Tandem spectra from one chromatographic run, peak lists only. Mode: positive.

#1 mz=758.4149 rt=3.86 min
strong (>30%): 187.109
medium (5-30%): 185.166 188.113 213.156 229.153 288.159 338.151 401.244 415.211 542.306 558.305 656.353 665.355 665.870 666.380 749.908 755.391 755.879 756.364 756.430 758.422
weak (<5%): 129.100 187.143 201.122 300.192 358.193 400.233 428.184 484.300 487.257 564.320 595.345 680.358 749.405 755.346 756.722

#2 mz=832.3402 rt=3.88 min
strong (>30%): 229.154
medium (5-30%): 230.157 338.151 639.200 828.551 829.449 830.427
weak (<5%): 215.146 230.112 231.160 277.116 296.163 328.219 357.255 469.187 474.196 493.265 495.222 497.268 541.240 550.276 564.311 571.259 599.219 640.196 666.333 698.252 699.272 699.332 785.433 797.323 798.348 828.455 829.553 829.955 830.340

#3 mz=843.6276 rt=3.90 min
strong (>30%): 229.153 843.628
medium (5-30%): 455.246 459.240 501.190 608.258 643.255 644.256 841.421 841.465
weak (<5%): 102.055 267.129 415.221 415.249 416.243 431.211 445.222 487.309 516.289 554.277 572.213 609.262 615.270 760.341 798.321 829.383 836.903 840.374 840.417 840.511

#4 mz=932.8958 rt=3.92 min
strong (>30%): 245.183 429.271 430.271 516.302 861.135 861.383 861.642 861.886
medium (5-30%): 517.308 572.221 575.221 576.234 582.249 583.255 643.251 697.277 698.280 796.358 797.344 801.814 818.369 843.869 858.328 858.843 860.888 862.135 862.643 867.351 867.841 884.405 924.388 929.447 929.499 930.468 930.505 932.888

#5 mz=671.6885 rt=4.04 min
strong (>30%): 263.138
medium (5-30%): 120.081 212.140 264.142 323.171 457.265 458.270 585.306 669.405
weak (<5%): 130.063 136.074 137.080 159.090 166.085 170.060 213.146 215.137 227.102 229.157 265.141 279.099 295.174 318.131 340.187 394.201 431.212 476.923 507.201 568.272 573.788 574.301 669.108 669.298 669.500

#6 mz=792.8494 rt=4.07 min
strong (>30%): 229.153
medium (5-30%): 215.136 230.157 302.158 415.219 455.176 529.299 559.229 699.240 789.445 790.376 790.442 792.853
weak (<5%): 120.081 166.086 229.204 243.132 263.148 360.154 394.193 397.249 416.222 544.291 591.262 613.343 630.305 643.317 658.343 659.334 681.245 700.286 730.860 787.386 788.434 790.306 790.924

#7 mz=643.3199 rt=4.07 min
strong (>30%): 159.089 201.120 215.138 229.160 318.178 326.144
medium (5-30%): 84.043 86.098 110.069 113.074 115.088 120.079 129.099 136.075 185.126 185.161 186.086 186.127 188.070 199.110 199.184 205.096 226.121 227.100 229.118 230.080 245.125 263.139 282.177 299.206 300.152 302.112 327.152 394.209 413.233 557.292

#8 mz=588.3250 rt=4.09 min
strong (>30%): 227.174 231.096 302.150 344.180 457.265
medium (5-30%): 86.099 120.080 136.077 199.174 201.123 203.100 205.098 215.137 219.148 229.115 229.152 232.103 233.166 243.138 245.186 247.144 263.137 303.155 326.172 345.183 356.220 357.218 358.266 429.266 456.250 458.273 472.659 475.269 573.337 586.328 588.320

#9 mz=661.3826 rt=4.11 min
strong (>30%): 101.070 171.111 215.138 299.170 415.253
medium (5-30%): 84.045 120.080 143.117 167.082 185.091 188.139 201.124 216.142 217.134 219.147 231.170 247.144 248.139 271.176 280.165 281.165 298.174 300.176 362.206 363.211 397.240 416.256 418.245 446.237 447.240 543.289
weak (<5%): 229.151 230.126 231.111 245.125 413.216

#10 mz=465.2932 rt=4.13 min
strong (>30%): 86.097 110.065 120.080 129.103 136.075 143.044 159.089 166.086 184.103 187.079 187.143 198.168 201.120 212.100 217.152 218.154 226.118 249.106 256.108 258.154 261.168 266.150 268.161 272.179 274.117 279.169 311.168 318.214 328.201 361.252 371.241 389.251 411.235 424.168 428.243 442.222

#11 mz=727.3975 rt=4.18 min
strong (>30%): 187.143 215.137 727.399
medium (5-30%): 129.104 136.076 173.130 188.145 201.124 216.140 229.156 263.139 330.164 370.210 415.270 465.212 472.276 489.291 516.314 517.281 585.309 609.818 642.806 702.396 721.735 724.352 724.400 725.398

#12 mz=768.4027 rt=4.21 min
strong (>30%): 768.406
medium (5-30%): 145.093 173.091 201.123 229.152 247.133 259.110 279.129 304.139 316.151 328.223 330.197 375.224 419.164 459.185 472.228 500.273 538.279 563.290 616.313 640.278 649.278 699.361 704.651 707.300 711.050 713.667 714.377 765.351 765.408 766.384 766.426 766.825 766.895

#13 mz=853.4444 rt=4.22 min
strong (>30%): 853.441
medium (5-30%): 132.107 215.138 216.096 217.099 229.154 287.169 315.165 487.211 673.286 732.413 808.001 809.373 849.447 850.792 850.870 851.137 851.454 851.621 851.799 851.925
weak (<5%): 166.085 247.125 273.120 318.185 599.229 613.345 703.915 782.068 795.048 809.006 850.039 850.485 851.063

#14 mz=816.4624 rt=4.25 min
strong (>30%): 596.320 614.328 816.461
medium (5-30%): 129.107 159.090 187.144 201.118 229.152 269.158 272.175 297.155 300.171 301.169 315.164 316.228 400.253 410.235 428.249 473.252 474.244 483.231 484.237 501.248 502.246 517.292 518.286 568.323 586.334 587.337 597.308 615.331 699.412 709.408 710.395 727.412 728.410

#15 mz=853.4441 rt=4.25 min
strong (>30%): 187.143 807.995 851.125 851.452 853.441
medium (5-30%): 215.139 216.147 229.155 315.159 388.099 463.260 535.258 558.208 561.207 613.087 739.460 781.746 787.372 808.994 845.433 845.660 849.489 849.952 850.050 850.121 850.421 850.476 850.793 850.866 850.951 851.066 851.793 851.929

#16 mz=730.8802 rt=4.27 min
strong (>30%): 202.080 259.103 372.189 415.254 571.342 730.880
medium (5-30%): 120.079 159.091 187.141 188.146 215.138 235.104 263.137 280.165 344.187 416.256 429.211 454.231 502.261 504.276 562.318 563.302 563.328 572.345 587.289 591.272 597.339 598.335 615.292 615.352 616.360 699.399 721.872 722.364 728.396 729.042

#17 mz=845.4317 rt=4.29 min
strong (>30%): 415.255 843.125 843.376 843.625 843.878 845.436
medium (5-30%): 229.158 231.170 326.666 380.047 416.253 490.255 508.246 562.321 563.330 564.329 635.252 686.830 706.284 730.351 731.358 778.400 786.895 787.398 801.777 832.641 837.949 838.876 841.376 842.370 842.429 842.651 842.885 842.935 843.460

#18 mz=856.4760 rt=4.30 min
strong (>30%): 856.476
medium (5-30%): 129.108 183.152 263.146 439.284 541.271 609.312 612.293 691.314 711.421 725.373 728.400 771.702 843.368 843.886 850.141 853.413 853.498 853.953 854.101 854.422 854.465 854.862
weak (<5%): 219.112 404.924 445.230 501.318 657.375 684.833 699.674 785.410

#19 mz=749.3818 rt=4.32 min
strong (>30%): 263.137 486.253 745.421 746.425 747.429 749.391
medium (5-30%): 136.075 157.096 187.144 214.115 215.132 217.113 229.155 249.125 273.179 348.153 373.160 374.169 446.262 483.301 484.193 487.229 501.238 505.776 538.301 560.303 587.329 596.323 614.322 615.337 616.328 665.305 698.405 729.399 744.705 747.870

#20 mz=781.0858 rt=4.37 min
strong (>30%): 200.138 228.136 705.046 705.377 705.710 706.041 778.422 778.466
medium (5-30%): 166.084 201.123 215.137 231.161 243.134 263.143 325.194 330.159 382.213 394.234 407.167 420.224 426.281 457.254 486.246 534.250 549.231 560.281 570.366 579.922 657.707 714.374 778.731 778.834 779.386 779.426 781.088

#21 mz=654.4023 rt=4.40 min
strong (>30%): 201.122 229.116 342.204 441.270
medium (5-30%): 86.098 110.071 120.080 159.090 166.086 228.135 229.152 235.103 243.115 243.150 263.134 279.179 298.181 304.165 343.200 344.148 361.193 390.196 425.305 434.264 442.266 475.273 536.310 539.256 549.301 570.365 574.556 579.264 626.135 651.670 652.032 652.342

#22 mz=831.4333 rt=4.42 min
strong (>30%): 828.475 831.436
medium (5-30%): 98.061 116.068 120.082 212.137 215.139 229.155 302.148 415.229 448.734 500.270 533.313 574.323 583.287 600.324 601.323 614.343 615.333 633.346 682.060 702.359 714.382 714.888 715.388 729.389 730.412 764.220 785.419 785.747 803.879 817.359 823.770 828.963 829.461 829.784

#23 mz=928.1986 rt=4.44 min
strong (>30%): 925.983 928.205
medium (5-30%): 229.160 279.138 341.179 373.187 435.241 439.240 458.240 539.284 557.304 633.249 633.348 657.379 692.378 706.776 720.386 728.332 745.429 782.425 800.426 817.422 835.432 843.362 843.854 861.425 914.520 924.012 924.464 924.511 925.009 925.066 925.452 925.524 926.507

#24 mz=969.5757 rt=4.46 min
strong (>30%): 547.288 548.290 743.407 969.575
medium (5-30%): 197.130 365.217 423.294 430.212 738.452 744.410 966.498
weak (<5%): 169.131 279.132 316.161 324.227 400.709 413.213 458.239 530.258 535.277 557.320 572.209 591.388 614.331 632.342 638.368 643.251 644.254 702.368 729.391 745.417 756.335 853.513 952.560 967.413 967.511

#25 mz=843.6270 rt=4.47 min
strong (>30%): 841.422 843.630
medium (5-30%): 116.069 120.081 146.119 315.170 389.215 416.293 472.218 547.324 584.346 600.316 681.338 695.382 696.385 707.935 713.417 716.258 729.396 741.383 757.248 760.404 771.099 782.368 791.177 815.135 816.711 824.450 839.455 839.960 840.431 840.955 840.993 841.658

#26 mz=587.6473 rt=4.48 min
strong (>30%): 159.090 201.122 214.119 229.154 263.138 329.145 342.198 517.302
medium (5-30%): 121.084 132.098 165.105 166.085 186.128 213.159 216.146 230.077 264.147 379.190 397.206 414.224 437.735 446.267 458.905 472.261 490.241 522.796 529.276 555.643 582.308 585.311

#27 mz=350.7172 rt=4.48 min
strong (>30%): 201.122 229.116
medium (5-30%): 84.042 86.097 96.083 106.069 110.037 116.032 131.116 132.102 156.100 160.042 161.042 173.069 183.111 198.129 201.089 202.123 208.093 208.152 212.096 214.155 225.120 230.124 231.153 242.152 243.154 259.067 298.167 315.193 326.161 340.143 342.200 343.185
weak (<5%): 137.074 310.210

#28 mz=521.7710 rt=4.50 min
strong (>30%): 120.081
medium (5-30%): 121.085 136.076 183.146 187.107 213.087 225.170 245.132 249.121 261.165 263.142 264.147 267.133 270.186 279.168 371.142 389.268 397.196 417.259 418.274 479.217 512.773 513.262
weak (<5%): 91.052 113.093 118.098 130.050 160.111 217.136 235.108 280.177 358.210 377.202 396.192 421.741 496.243

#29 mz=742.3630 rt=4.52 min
strong (>30%): 86.097 215.138 246.090 742.357
medium (5-30%): 229.149 230.117 309.185 330.181 374.225 376.188 397.277 482.371 486.786 487.250 559.723 564.309 579.825 593.320 610.289 612.286 613.293 670.379 677.317 722.750 736.242 738.175 738.928 739.433 739.864 739.983 740.126 740.285 740.350 740.420 740.507 740.730

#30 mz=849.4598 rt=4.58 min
strong (>30%): 807.990 846.442 849.457
medium (5-30%): 201.088 215.138 229.152 389.235 471.245 471.281 475.253 476.257 517.776 548.265 552.333 553.344 574.287 611.964 620.310 647.135 672.373 687.371 707.054 767.898 774.379 780.437 791.403 802.650 808.996 842.430 844.365 845.416 845.916 846.669 846.930 847.421 847.507

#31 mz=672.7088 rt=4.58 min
strong (>30%): 672.711
medium (5-30%): 86.100 120.078 129.102 132.101 166.087 173.131 174.087 185.128 186.126 201.121 213.091 229.118 229.152 233.169 263.138 281.154 303.205 342.193 349.147 360.160 371.225 378.754 429.209 507.214 517.300 526.248 557.294 624.838 633.864 643.414 644.416 654.353 656.362 660.379 663.369

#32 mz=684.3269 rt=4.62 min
strong (>30%): 247.109
medium (5-30%): 84.080 86.095 110.071 129.100 157.062 187.108 189.084 203.067 215.137 229.157 248.108 249.106 263.137 265.150 268.117 332.102 333.209 342.197 360.197 441.269 456.284 457.274 485.289 564.585 602.630 607.319 614.839 618.697 659.246 669.339 675.358 676.266 679.667 682.344 682.391

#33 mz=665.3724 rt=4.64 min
strong (>30%): 173.127 201.122 428.285
medium (5-30%): 86.096 169.096 174.131 288.153 429.286 588.799 591.347 592.348 659.363 665.373
weak (<5%): 120.080 136.077 187.145 202.124 229.157 260.192 261.123 270.149 282.181 409.274 430.291 457.751 458.268 545.772 573.336 579.787 587.327 589.302 645.342 645.842 659.035 660.039

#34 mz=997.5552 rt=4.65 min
strong (>30%): 997.566
medium (5-30%): 200.110 226.123 334.176 508.241 511.091 594.291 630.297 662.861 702.376 716.277 767.356 828.380 904.903 922.005 927.483 928.178 940.004 949.201 955.415 984.535 993.887 994.036 994.663 995.146 995.526 995.602 996.012
weak (<5%): 444.721 481.223 582.791 641.000 793.780 809.421 892.986 928.699

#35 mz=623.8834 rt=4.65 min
strong (>30%): 187.143 247.110 622.024
medium (5-30%): 86.095 120.078 129.100 157.136 185.089 185.167 188.148 204.152 215.140 219.140 226.087 229.151 230.159 239.126 245.133 272.159 339.167 342.258 344.207 369.199 384.764 387.156 454.289 456.243 475.289 507.309 568.302 602.323 604.348 612.570 619.379 621.109 621.317

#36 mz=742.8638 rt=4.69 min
strong (>30%): 742.863
medium (5-30%): 104.052 118.087 161.090 201.067 246.091 288.205 333.121 417.244 418.246 435.169 452.195 462.179 480.191 551.265 562.250 564.310 565.315 579.255 677.322 677.390 677.822 678.319 733.867 734.352
weak (<5%): 86.096 189.087 315.115 334.128 349.149 434.184 448.228 481.196 563.236 678.391 693.307

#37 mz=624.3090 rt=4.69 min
strong (>30%): 247.110
medium (5-30%): 185.164 187.143 213.158 248.112 249.107 529.209 622.026
weak (<5%): 86.095 120.083 155.046 161.125 166.092 186.165 229.149 271.145 289.163 294.184 328.200 344.126 393.692 414.176 419.905 471.287 482.668 487.258 487.763 551.733 561.249 566.089 595.324 613.560 622.077

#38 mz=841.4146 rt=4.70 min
strong (>30%): 841.409
medium (5-30%): 120.081 141.104 229.153 260.161 313.155 327.130 381.182 417.713 440.208 441.214 527.813 530.244 534.786 539.288 540.286 542.278 571.811 593.817 666.587 742.750 754.462 780.363 793.629 796.885 797.385 799.760 806.634 816.708 820.365 832.426 833.117 837.128 838.904 839.013 839.428

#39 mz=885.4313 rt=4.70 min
strong (>30%): 885.427
medium (5-30%): 120.079 219.147 229.156 326.227 329.161 349.150 363.158 364.156 420.212 448.212 626.284 656.348 677.293 690.688 703.366 704.866 757.933 796.886 797.396 813.424 832.404 832.917 833.413 833.918 861.006 876.406 879.393 882.482 882.821 883.075 883.143 883.171 883.253 883.507 883.566

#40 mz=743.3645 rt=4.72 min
strong (>30%): 246.087 743.361
medium (5-30%): 120.081 171.078 184.071 186.074 199.184 229.151 288.204 316.165 333.138 417.245 435.167 452.195 453.209 463.181 480.195 504.273 510.376 515.283 546.309 551.271 560.338 564.318 579.255 580.262 581.402 612.796 677.390 678.337 699.154 712.397 733.866 734.348 739.608 741.753

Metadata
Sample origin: Homo sapiens
MS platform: maXis
Extract: ethyl acetate and methanol
Clinical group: cystic fibrosis
Method: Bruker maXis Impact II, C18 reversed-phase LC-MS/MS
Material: sputum
Project: Longitudinal CF Sputum Samples
